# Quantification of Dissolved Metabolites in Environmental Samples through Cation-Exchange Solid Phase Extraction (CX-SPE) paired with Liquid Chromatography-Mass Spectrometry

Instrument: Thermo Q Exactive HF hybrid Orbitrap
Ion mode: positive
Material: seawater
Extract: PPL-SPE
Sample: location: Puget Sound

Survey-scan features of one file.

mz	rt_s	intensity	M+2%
226.211	462	2.3e4	-
616.264	462	1.9e4	-
295.129	462	1.8e4	-
172.152	463	2.1e4	-
153.090	464	8.4e4	-
166.975	464	6.7e4	-
281.150	464	3.5e4	-
411.261	464	2.2e4	-
62.982	465	1.4e5	-
133.063	465	3.9e4	-
467.147	465	3.1e4	-
124.100	465	2.4e4	-
95.050	465	2.3e4	-
245.095	465	2.1e4	-
188.128	465	2.1e4	-
86.097	465	2.1e4	-
179.035	466	6.0e4	-
102.055	466	2.1e4	-
590.063	467	2.2e4	-
275.091	467	2.1e4	-
341.104	467	2.0e4	-
151.033	467	2.0e4	-
135.044	467	1.9e4	-
398.125	467	1.8e4	-
212.897	468	3.6e4	-
237.087	468	3.0e4	-
352.047	468	2.6e4	-
540.534	468	2.0e4	-
278.903	468	2.0e4	-
360.165	468	1.9e4	-
148.097	468	1.8e4	-
120.081	469	2.3e4	-
358.162	469	1.7e4	-
315.300	469	2.3e4	-
131.126	469	2.3e4	-
67.030	469	2.0e4	-
108.056	471	9.8e4	-
128.071	471	3.4e4	-
84.045	471	2.8e4	-
153.066	471	2.4e4	-
